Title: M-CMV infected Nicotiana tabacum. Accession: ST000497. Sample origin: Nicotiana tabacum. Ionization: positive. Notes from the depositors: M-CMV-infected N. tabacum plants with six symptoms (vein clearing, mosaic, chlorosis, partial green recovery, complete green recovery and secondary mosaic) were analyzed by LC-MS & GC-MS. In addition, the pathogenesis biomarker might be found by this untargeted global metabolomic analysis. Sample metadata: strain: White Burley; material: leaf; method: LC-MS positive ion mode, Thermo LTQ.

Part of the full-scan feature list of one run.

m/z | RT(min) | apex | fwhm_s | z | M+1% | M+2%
867.3 | 5.51 | 2.8e4 | 3 | 1 | 55 | -
862.9 | 5.51 | 2.4e4 | 7 | - | - | -
610.4 | 5.51 | 2.4e4 | 2 | - | - | -
975.7 | 5.51 | 2.3e4 | 7 | - | - | -
841.7 | 5.51 | 2.0e4 | 3 | - | - | -
957.5 | 5.51 | 2.0e4 | 2 | - | - | -
425.4 | 5.51 | 1.8e4 | 5 | - | - | -
854.5 | 5.51 | 1.7e4 | 3 | - | - | -
840.7 | 5.51 | 1.4e4 | 5 | - | - | -
457.2 | 5.51 | 1.4e4 | 3 | - | - | -
228.2 | 5.51 | 1.4e4 | 7 | - | - | -
944.9 | 5.51 | 1.3e4 | 5 | - | - | -
556.9 | 5.51 | 1.3e4 | 2 | - | - | -
363.2 | 5.51 | 1.2e4 | 13 | - | - | -
922.8 | 5.51 | 1.2e4 | 3 | - | - | -
283.3 | 5.51 | 1.2e4 | 10 | - | - | -
384.4 | 5.52 | 5.5e4 | 1 | - | - | -
879.9 | 5.52 | 4.5e4 | 2 | - | - | -
761.7 | 5.52 | 2.7e4 | 7 | - | - | -
657.3 | 5.52 | 2.2e4 | 3 | - | - | -
792.6 | 5.52 | 1.4e4 | 3 | - | - | -
851.7 | 5.52 | 1.3e4 | 7 | - | - | -
403.3 | 5.52 | 1.2e4 | 3 | - | - | -
434.6 | 5.52 | 1.1e4 | 5 | - | - | -
595.7 | 5.52 | 1.1e4 | 7 | - | - | -
237.2 | 5.52 | 1.1e4 | 11 | - | - | -
95.4 | 5.53 | 6.1e4 | 6 | - | - | -
672.2 | 5.53 | 4.0e4 | 1 | - | - | -
965.9 | 5.53 | 3.5e4 | 6 | - | - | -
546.6 | 5.53 | 2.7e4 | 3 | 1 | 34 | -
423.5 | 5.53 | 2.3e4 | 4 | - | - | -
433.5 | 5.53 | 2.2e4 | 9 | - | - | -
847.7 | 5.53 | 2.1e4 | 8 | - | - | -
657.8 | 5.53 | 1.7e4 | 6 | - | - | -
819.9 | 5.53 | 1.5e4 | 9 | - | - | -
813.7 | 5.53 | 1.2e4 | 7 | - | - | -
411.1 | 5.53 | 1.2e4 | 2 | - | - | -
677.6 | 5.53 | 5.6e4 | 3 | 1 | 54 | 20
428.1 | 5.53 | 3.8e4 | 3 | - | - | -
326.3 | 5.53 | 3.7e4 | 2 | - | - | -
723.8 | 5.53 | 3.0e4 | 3 | 1 | 60 | -
278.4 | 5.53 | 2.8e4 | 2 | - | - | -
635.8 | 5.53 | 2.7e4 | 3 | - | - | -
590.5 | 5.53 | 2.6e4 | 2 | - | - | -
369.7 | 5.53 | 2.2e4 | 4 | - | - | -
502.5 | 5.53 | 1.9e4 | 3 | - | - | -
458.5 | 5.53 | 1.9e4 | 3 | - | - | -
328.3 | 5.53 | 1.8e4 | 4 | - | - | -
686.1 | 5.53 | 1.8e4 | 4 | - | - | -
507.5 | 5.53 | 1.7e4 | 4 | - | - | -
838.7 | 5.53 | 1.4e4 | 6 | - | - | -
718.1 | 5.53 | 1.4e4 | 3 | - | - | -
927.3 | 5.53 | 1.4e4 | 4 | - | - | -
827.3 | 5.53 | 1.3e4 | 5 | - | - | -
336.3 | 5.54 | 4.2e4 | 4 | - | - | -
759.9 | 5.54 | 3.2e4 | 2 | - | - | -
848.7 | 5.54 | 3.0e4 | 7 | - | - | -
958.6 | 5.54 | 2.9e4 | 7 | 1 | 90 | -
295.9 | 5.54 | 2.8e4 | 5 | - | - | -
376.5 | 5.54 | 2.8e4 | 3 | - | - | -
763.6 | 5.54 | 2.5e4 | 6 | - | - | -
625.8 | 5.54 | 2.3e4 | 5 | - | - | -
192.4 | 5.54 | 1.7e4 | 3 | - | - | -
918.8 | 5.54 | 1.5e4 | 8 | - | - | -
757.8 | 5.54 | 1.5e4 | 4 | - | - | -
183.1 | 5.54 | 1.4e4 | 5 | - | - | -
419.4 | 5.54 | 1.3e4 | 9 | - | - | -
377.6 | 5.54 | 1.3e4 | 3 | - | - | -
896.6 | 5.54 | 1.3e4 | 6 | - | - | -
420.4 | 5.54 | 1.2e4 | 8 | - | - | -
542.6 | 5.55 | 5.2e4 | 1 | - | - | -
760.7 | 5.55 | 4.4e4 | 6 | - | - | -
294.5 | 5.55 | 2.6e4 | 6 | - | - | -
817.8 | 5.55 | 1.6e4 | 9 | 1 | 51 | -
684.5 | 5.55 | 1.5e4 | 8 | - | - | -
188.1 | 5.55 | 1.5e4 | 3 | - | - | -
779.8 | 5.55 | 1.4e4 | 5 | - | - | -
705.1 | 5.55 | 1.3e4 | 5 | - | - | -
663.8 | 5.55 | 1.2e4 | 3 | - | - | -
599.5 | 5.55 | 1.1e4 | 5 | - | - | -
352.3 | 5.56 | 4.6e4 | 2 | - | - | -
172.2 | 5.56 | 2.6e4 | 3 | - | - | -
347.0 | 5.56 | 2.3e4 | 2 | - | - | -
703.6 | 5.56 | 2.1e4 | 5 | - | - | -
343.4 | 5.56 | 1.8e4 | 8 | - | - | -
836.8 | 5.56 | 1.5e4 | 10 | - | - | -
375.5 | 5.56 | 5.9e4 | 3 | - | - | -
370.4 | 5.56 | 4.8e4 | 2 | - | - | -
958.3 | 5.56 | 4.6e4 | 6 | - | - | -
631.7 | 5.56 | 3.5e4 | 4 | 1 | 49 | -
580.4 | 5.56 | 1.2e4 | 7 | - | - | -
294.9 | 5.57 | 2.7e4 | 4 | - | - | -
256.4 | 5.57 | 1.3e4 | 4 | - | - | -
235.2 | 5.57 | 1.2e4 | 7 | - | - | -
760.2 | 5.58 | 6.1e4 | 3 | - | - | -
485.8 | 5.58 | 2.9e4 | 2 | - | - | -
791.2 | 5.58 | 1.8e4 | 4 | - | - | -
421.5 | 5.58 | 1.5e4 | 4 | - | - | -
864.8 | 5.58 | 1.5e4 | 16 | - | - | -
762.8 | 5.58 | 1.4e4 | 8 | - | - | -
604.5 | 5.58 | 1.2e4 | 3 | - | - | -
716.5 | 5.58 | 4.0e4 | 5 | - | - | -
393.3 | 5.58 | 4.0e4 | 2 | - | - | -
299.3 | 5.58 | 3.5e4 | 4 | - | - | -
791.7 | 5.58 | 3.0e4 | 8 | 1 | 63 | -
430.8 | 5.58 | 2.6e4 | 3 | - | - | -
924.7 | 5.58 | 2.2e4 | 17 | - | - | -
882.5 | 5.58 | 1.9e4 | 6 | - | - | -
822.8 | 5.58 | 1.6e4 | 5 | - | - | -
767.6 | 5.58 | 1.5e4 | 11 | - | - | -
432.5 | 5.58 | 1.4e4 | 10 | - | - | -
633.8 | 5.58 | 1.3e4 | 4 | - | - | -
719.9 | 5.58 | 1.3e4 | 5 | - | - | -
486.4 | 5.58 | 1.3e4 | 5 | - | - | -
362.5 | 5.58 | 1.2e4 | 5 | - | - | -
879.3 | 5.59 | 3.6e4 | 7 | - | - | -
851.6 | 5.59 | 1.7e4 | 3 | - | - | -
192.2 | 5.59 | 1.6e4 | 2 | - | - | -
208.2 | 5.59 | 1.4e4 | 12 | - | - | -
759.3 | 5.60 | 6.0e4 | 4 | - | - | -
635.4 | 5.60 | 5.2e4 | 1 | - | - | -
494.1 | 5.60 | 3.8e4 | 3 | - | - | -
272.3 | 5.60 | 3.6e4 | 2 | - | - | -
484.2 | 5.60 | 3.1e4 | 3 | 1 | 51 | -
721.1 | 5.60 | 1.8e4 | 4 | - | - | -
860.6 | 5.60 | 1.6e4 | 3 | - | - | -
493.5 | 5.60 | 1.5e4 | 4 | - | - | -
255.3 | 5.60 | 1.4e4 | 4 | - | - | -
579.8 | 5.60 | 1.4e4 | 3 | - | - | -
685.7 | 5.60 | 1.4e4 | 6 | - | - | -
645.7 | 5.60 | 1.2e4 | 9 | - | - | -
646.7 | 5.60 | 1.1e4 | 3 | - | - | -
333.2 | 5.61 | 5.4e4 | 3 | - | - | -
717.6 | 5.61 | 4.0e4 | 1 | 1 | 27 | -
801.8 | 5.61 | 3.7e4 | 15 | 1 | 72 | -
905.0 | 5.61 | 3.6e4 | 3 | - | - | -
853.9 | 5.61 | 3.4e4 | 12 | 1 | 87 | -
331.6 | 5.61 | 3.0e4 | 3 | - | - | -
761.3 | 5.61 | 2.9e4 | 4 | - | - | -
582.8 | 5.61 | 2.8e4 | 3 | - | - | -
315.3 | 5.61 | 2.7e4 | 2 | - | - | -
600.7 | 5.61 | 2.5e4 | 2 | - | - | -
864.0 | 5.61 | 2.2e4 | 4 | - | - | -
643.4 | 5.61 | 2.0e4 | 2 | - | - | -
863.1 | 5.61 | 2.0e4 | 3 | - | - | -
843.8 | 5.61 | 1.9e4 | 3 | - | - | -
844.7 | 5.61 | 1.8e4 | 6 | - | - | -
644.6 | 5.61 | 1.7e4 | 4 | - | - | -
719.4 | 5.61 | 1.6e4 | 2 | - | - | -
988.0 | 5.61 | 1.3e4 | 8 | - | - | -
696.6 | 5.61 | 1.2e4 | 3 | - | - | -
305.1 | 5.61 | 7.0e4 | 2 | - | - | -
159.0 | 5.61 | 6.5e4 | 3 | - | - | -
788.9 | 5.61 | 5.7e4 | 2 | - | - | -
790.2 | 5.61 | 5.5e4 | 2 | - | - | -
820.9 | 5.61 | 5.4e4 | 2 | 1 | 65 | 30
803.9 | 5.61 | 5.4e4 | 3 | 1 | 39 | -
782.6 | 5.61 | 5.4e4 | 2 | 1 | 74 | -
122.1 | 5.61 | 5.4e4 | 2 | - | - | -
628.5 | 5.61 | 5.3e4 | 2 | - | - | -
904.3 | 5.61 | 5.3e4 | 7 | - | - | -
906.0 | 5.61 | 5.2e4 | 5 | - | - | -
544.6 | 5.61 | 4.3e4 | 2 | - | - | -
705.9 | 5.61 | 4.0e4 | 7 | 1 | 71 | -
878.0 | 5.61 | 3.6e4 | 6 | - | - | -
395.4 | 5.61 | 3.5e4 | 2 | - | - | -
975.4 | 5.61 | 3.5e4 | 2 | - | - | -
941.7 | 5.61 | 3.3e4 | 2 | - | - | -
136.9 | 5.61 | 3.1e4 | 2 | - | - | -
762.0 | 5.61 | 3.0e4 | 4 | - | - | -
865.8 | 5.61 | 3.0e4 | 3 | - | - | -
831.6 | 5.61 | 2.9e4 | 3 | 1 | 60 | -
793.8 | 5.61 | 2.8e4 | 6 | - | - | -
631.2 | 5.61 | 2.7e4 | 3 | - | - | -
491.6 | 5.61 | 2.5e4 | 4 | - | - | -
738.9 | 5.61 | 2.5e4 | 4 | 1 | 58 | -
731.6 | 5.61 | 2.4e4 | 3 | 1 | 45 | -
985.0 | 5.61 | 2.4e4 | 5 | - | - | -
977.6 | 5.61 | 2.3e4 | 3 | - | - | -
902.7 | 5.61 | 2.2e4 | 7 | - | - | -
715.8 | 5.61 | 2.2e4 | 6 | - | - | -
939.8 | 5.61 | 2.1e4 | 3 | - | - | -
780.8 | 5.61 | 2.1e4 | 3 | 1 | 53 | -
754.6 | 5.61 | 2.0e4 | 3 | 1 | 68 | -
967.0 | 5.61 | 2.0e4 | 8 | 1 | 91 | -
917.9 | 5.61 | 2.0e4 | 10 | - | - | -
368.6 | 5.61 | 1.9e4 | 3 | - | - | -
842.6 | 5.61 | 1.9e4 | 10 | - | - | -
919.8 | 5.61 | 1.8e4 | 6 | - | - | -
929.9 | 5.61 | 1.8e4 | 7 | - | - | -
367.4 | 5.61 | 1.7e4 | 3 | - | - | -
912.8 | 5.61 | 1.7e4 | 19 | - | - | -
857.8 | 5.61 | 1.6e4 | 6 | 1 | 81 | -
492.6 | 5.61 | 1.6e4 | 4 | - | - | -
951.4 | 5.61 | 1.5e4 | 7 | 1 | 63 | -
934.9 | 5.61 | 1.5e4 | 20 | - | - | -
512.5 | 5.61 | 1.4e4 | 3 | - | - | -
779.9 | 5.61 | 1.4e4 | 3 | - | - | -
987.0 | 5.61 | 1.2e4 | 3 | - | - | -
733.7 | 5.61 | 1.2e4 | 7 | - | - | -
921.8 | 5.61 | 1.2e4 | 4 | - | - | -
974.2 | 5.61 | 1.2e4 | 3 | - | - | -
515.6 | 5.61 | 1.2e4 | 2 | - | - | -
663.5 | 5.61 | 1.1e4 | 2 | - | - | -
351.4 | 5.62 | 5.6e4 | 2 | - | - | -
881.2 | 5.62 | 5.6e4 | 4 | - | - | -
808.6 | 5.62 | 5.3e4 | 2 | 1 | 63 | -
346.3 | 5.62 | 5.2e4 | 7 | - | - | -
473.3 | 5.62 | 4.0e4 | 4 | - | - | -
309.3 | 5.62 | 3.8e4 | 3 | - | - | -
787.8 | 5.62 | 3.6e4 | 10 | - | - | -
863.7 | 5.62 | 3.5e4 | 2 | - | - | -
775.9 | 5.62 | 3.3e4 | 4 | 1 | 65 | -
291.2 | 5.62 | 3.2e4 | 3 | - | - | -
925.7 | 5.62 | 3.1e4 | 2 | 1 | 52 | -
468.5 | 5.62 | 2.9e4 | 2 | - | - | -
766.1 | 5.62 | 2.9e4 | 3 | - | - | -
855.7 | 5.62 | 2.7e4 | 3 | 1 | 67 | -
365.6 | 5.62 | 2.0e4 | 2 | - | - | -
979.7 | 5.62 | 1.8e4 | 6 | - | - | -
935.8 | 5.62 | 1.8e4 | 7 | 1 | 77 | -
947.2 | 5.62 | 1.6e4 | 4 | - | - | -
861.7 | 5.62 | 1.5e4 | 11 | - | - | -
969.8 | 5.62 | 1.5e4 | 6 | - | - | -
839.8 | 5.62 | 1.5e4 | 11 | - | - | -
949.9 | 5.62 | 1.4e4 | 9 | - | - | -
462.4 | 5.62 | 1.3e4 | 8 | - | - | -
407.5 | 5.62 | 1.2e4 | 5 | - | - | -
730.5 | 5.62 | 1.2e4 | 6 | - | - | -
798.5 | 5.63 | 5.9e4 | 6 | - | - | -
429.5 | 5.63 | 5.3e4 | 3 | - | - | -
852.8 | 5.63 | 3.4e4 | 18 | - | - | -
991.8 | 5.63 | 3.0e4 | 2 | 1 | 74 | -
380.3 | 5.63 | 2.9e4 | 5 | - | - | -
385.5 | 5.63 | 2.8e4 | 2 | - | - | -
699.0 | 5.63 | 2.7e4 | 5 | - | - | -
424.4 | 5.63 | 2.6e4 | 3 | - | - | -
469.5 | 5.63 | 2.5e4 | 4 | - | - | -
900.6 | 5.63 | 2.2e4 | 3 | - | - | -
335.4 | 5.63 | 1.9e4 | 6 | - | - | -
340.4 | 5.63 | 1.5e4 | 3 | - | - | -
997.8 | 5.63 | 1.5e4 | 9 | - | - | -
989.9 | 5.63 | 1.5e4 | 3 | - | - | -
943.9 | 5.63 | 1.5e4 | 5 | - | - | -
806.5 | 5.63 | 1.4e4 | 4 | - | - | -
292.3 | 5.63 | 5.2e4 | 2 | - | - | -
341.5 | 5.63 | 2.3e4 | 5 | - | - | -
463.5 | 5.63 | 1.8e4 | 7 | - | - | -
795.9 | 5.63 | 1.7e4 | 4 | - | - | -
824.0 | 5.63 | 1.7e4 | 6 | - | - | -
728.6 | 5.63 | 1.1e4 | 15 | - | - | -
953.8 | 5.65 | 5.7e4 | 2 | - | - | -
330.4 | 5.65 | 4.5e4 | 6 | - | - | -
200.2 | 5.65 | 1.8e4 | 12 | - | - | -
443.6 | 5.66 | 6.4e4 | 4 | - | - | -
270.4 | 5.66 | 5.7e4 | 2 | - | - | -
427.4 | 5.66 | 4.3e4 | 3 | 1 | 35 | -
350.3 | 5.66 | 4.0e4 | 3 | - | - | -
906.5 | 5.66 | 3.7e4 | 13 | - | - | -
371.4 | 5.66 | 3.6e4 | 3 | - | - | -
160.3 | 5.66 | 2.9e4 | 3 | - | - | -
876.8 | 5.66 | 2.5e4 | 6 | - | - | -
959.1 | 5.66 | 2.2e4 | 3 | - | - | -
394.4 | 5.66 | 1.8e4 | 3 | - | - | -
315.4 | 5.66 | 1.6e4 | 6 | - | - | -
399.5 | 5.66 | 1.3e4 | 3 | - | - | -
834.7 | 5.66 | 1.2e4 | 4 | - | - | -
295.9 | 5.66 | 3.6e4 | 3 | - | - | -
768.2 | 5.66 | 2.2e4 | 4 | - | - | -
743.7 | 5.66 | 2.2e4 | 5 | 1 | 60 | -
684.0 | 5.66 | 1.9e4 | 7 | - | - | -
998.8 | 5.66 | 1.5e4 | 2 | - | - | -
971.5 | 5.66 | 1.5e4 | 5 | - | - | -
973.5 | 5.66 | 1.4e4 | 9 | - | - | -
918.4 | 5.66 | 1.3e4 | 5 | - | - | -
388.5 | 5.66 | 1.3e4 | 6 | - | - | -
118.2 | 5.66 | 1.3e4 | 18 | - | - | -
272.3 | 5.67 | 4.8e4 | 3 | - | - | -
339.4 | 5.67 | 4.5e4 | 2 | - | - | -
871.7 | 5.67 | 3.2e4 | 14 | - | - | -
652.2 | 5.67 | 2.9e4 | 4 | 1 | 62 | -
983.9 | 5.67 | 2.7e4 | 8 | - | - | -
564.3 | 5.67 | 2.4e4 | 6 | - | - | -
860.9 | 5.67 | 2.1e4 | 5 | - | - | -
882.9 | 5.67 | 2.0e4 | 10 | - | - | -
891.0 | 5.67 | 1.6e4 | 5 | - | - | -
610.7 | 5.67 | 1.6e4 | 4 | - | - | -
748.4 | 5.67 | 1.6e4 | 3 | - | - | -
962.9 | 5.67 | 1.5e4 | 4 | - | - | -
192.2 | 5.67 | 1.4e4 | 8 | - | - | -
370.5 | 5.67 | 1.1e4 | 7 | - | - | -
890.8 | 5.68 | 1.9e4 | 9 | - | - | -
654.5 | 5.68 | 1.5e4 | 12 | - | - | -
945.9 | 5.68 | 1.4e4 | 5 | - | - | -
162.1 | 5.68 | 1.4e4 | 6 | - | - | -
931.1 | 5.68 | 1.3e4 | 3 | - | - | -
347.2 | 5.68 | 1.3e4 | 6 | - | - | -
989.4 | 5.69 | 2.0e4 | 6 | - | - | -
896.9 | 5.69 | 1.8e4 | 10 | - | - | -
981.7 | 5.69 | 1.5e4 | 7 | - | - | -
453.6 | 5.69 | 1.4e4 | 5 | - | - | -
201.0 | 5.69 | 3.0e4 | 8 | - | - | -
837.1 | 5.69 | 1.7e4 | 5 | - | - | -
921.5 | 5.69 | 1.3e4 | 5 | - | - | -
565.4 | 5.69 | 1.2e4 | 8 | - | - | -
796.4 | 5.70 | 4.8e4 | 4 | - | - | -
907.1 | 5.70 | 3.8e4 | 6 | - | - | -
824.9 | 5.70 | 3.4e4 | 3 | - | - | -
288.3 | 5.70 | 3.4e4 | 2 | - | - | -
381.4 | 5.70 | 2.7e4 | 2 | - | - | -
460.3 | 5.70 | 1.9e4 | 4 | - | - | -
948.7 | 5.70 | 1.7e4 | 5 | - | - | -
179.4 | 5.70 | 1.6e4 | 10 | - | - | -
982.1 | 5.70 | 1.5e4 | 6 | - | - | -
845.9 | 5.70 | 1.5e4 | 3 | - | - | -
840.6 | 5.70 | 1.4e4 | 7 | - | - | -
215.3 | 5.70 | 1.2e4 | 3 | - | - | -
300.4 | 5.71 | 5.3e4 | 2 | - | - | -
873.8 | 5.71 | 3.5e4 | 13 | - | - | -
322.4 | 5.71 | 3.5e4 | 2 | - | - | -
785.7 | 5.71 | 3.4e4 | 3 | 1 | 79 | -
352.2 | 5.71 | 2.9e4 | 3 | - | - | -
883.7 | 5.71 | 2.1e4 | 17 | 1 | 66 | -
655.7 | 5.71 | 1.8e4 | 2 | - | - | -
858.1 | 5.71 | 1.5e4 | 10 | - | - | -
281.3 | 5.71 | 1.5e4 | 6 | - | - | -
403.5 | 5.71 | 1.2e4 | 6 | - | - | -
797.6 | 5.71 | 6.3e4 | 4 | - | - | -
601.6 | 5.71 | 4.5e4 | 3 | - | - | -
602.5 | 5.71 | 3.2e4 | 2 | - | - | -
829.2 | 5.71 | 2.7e4 | 2 | - | - | -
839.0 | 5.71 | 2.1e4 | 6 | - | - | -
812.5 | 5.71 | 2.0e4 | 5 | - | - | -
895.7 | 5.71 | 2.0e4 | 12 | - | - | -
613.5 | 5.71 | 2.0e4 | 5 | - | - | -
789.7 | 5.71 | 1.9e4 | 4 | - | - | -
820.0 | 5.71 | 1.9e4 | 5 | - | - | -
999.6 | 5.71 | 1.7e4 | 6 | - | - | -
664.6 | 5.71 | 1.4e4 | 4 | - | - | -
990.8 | 5.71 | 1.4e4 | 8 | - | - | -
860.6 | 5.71 | 1.3e4 | 5 | - | - | -
806.9 | 5.71 | 1.2e4 | 5 | - | - | -
599.5 | 5.71 | 1.2e4 | 6 | - | - | -
972.9 | 5.71 | 1.2e4 | 4 | - | - | -
937.6 | 5.71 | 1.1e4 | 5 | - | - | -
834.2 | 5.72 | 4.2e4 | 5 | 1 | 65 | -
825.7 | 5.72 | 3.9e4 | 4 | - | - | -
427.5 | 5.72 | 3.8e4 | 3 | - | - | -
824.5 | 5.72 | 3.6e4 | 4 | - | - | -
826.7 | 5.72 | 3.3e4 | 6 | - | - | -
946.3 | 5.72 | 3.3e4 | 3 | 1 | 78 | -
905.6 | 5.72 | 2.9e4 | 3 | - | - | -
878.9 | 5.72 | 2.8e4 | 5 | - | - | -
608.0 | 5.72 | 2.7e4 | 2 | - | - | -
911.8 | 5.72 | 2.6e4 | 7 | - | - | -
757.7 | 5.72 | 2.3e4 | 3 | - | - | -
768.5 | 5.72 | 2.3e4 | 8 | - | - | -
840.1 | 5.72 | 2.2e4 | 4 | - | - | -
755.4 | 5.72 | 1.7e4 | 4 | - | - | -
672.4 | 5.72 | 1.6e4 | 6 | - | - | -
158.3 | 5.72 | 1.4e4 | 6 | - | - | -
640.4 | 5.72 | 1.4e4 | 7 | - | - | -
184.3 | 5.72 | 1.2e4 | 7 | - | - | -
623.6 | 5.72 | 1.2e4 | 3 | - | - | -
600.0 | 5.72 | 1.2e4 | 5 | - | - | -
920.7 | 5.72 | 1.1e4 | 9 | - | - | -
690.4 | 5.72 | 1.1e4 | 4 | - | - | -
702.6 | 5.73 | 6.6e4 | 7 | 1 | 38 | -
357.4 | 5.73 | 5.0e4 | 2 | - | - | -
906.0 | 5.73 | 3.7e4 | 4 | - | - | -
347.6 | 5.73 | 3.5e4 | 2 | - | - | -
317.3 | 5.73 | 3.4e4 | 3 | - | - | -
567.9 | 5.73 | 3.3e4 | 2 | - | - | -
273.2 | 5.73 | 2.8e4 | 2 | 1 | 31 | -
915.9 | 5.73 | 2.2e4 | 5 | - | - | -
358.5 | 5.73 | 2.2e4 | 2 | - | - | -
233.2 | 5.73 | 2.2e4 | 3 | - | - | -
950.8 | 5.73 | 2.1e4 | 6 | - | - | -
792.8 | 5.73 | 1.9e4 | 5 | - | - | -
991.9 | 5.73 | 1.6e4 | 6 | - | - | -
855.9 | 5.73 | 1.6e4 | 1 | - | - | -
838.1 | 5.73 | 1.3e4 | 7 | - | - | -
231.3 | 5.73 | 1.2e4 | 4 | - | - | -
658.5 | 5.73 | 1.1e4 | 7 | - | - | -
687.3 | 5.73 | 4.1e4 | 3 | 1 | 51 | 25
891.8 | 5.73 | 2.2e4 | 7 | - | - | -
927.8 | 5.73 | 1.9e4 | 9 | - | - | -
894.8 | 5.73 | 1.9e4 | 10 | - | - | -
821.7 | 5.73 | 1.8e4 | 7 | - | - | -
989.7 | 5.73 | 1.5e4 | 5 | - | - | -
981.1 | 5.73 | 1.5e4 | 3 | - | - | -
814.7 | 5.73 | 1.3e4 | 6 | - | - | -
447.6 | 5.73 | 1.2e4 | 7 | - | - | -
937.0 | 5.73 | 1.2e4 | 6 | - | - | -
643.8 | 5.73 | 1.2e4 | 3 | - | - | -
792.4 | 5.74 | 4.2e4 | 4 | 1 | 48 | -
827.8 | 5.74 | 3.0e4 | 4 | 1 | 54 | -
754.6 | 5.74 | 2.1e4 | 4 | - | - | -
619.7 | 5.74 | 2.0e4 | 9 | - | - | -
448.4 | 5.74 | 1.7e4 | 3 | - | - | -
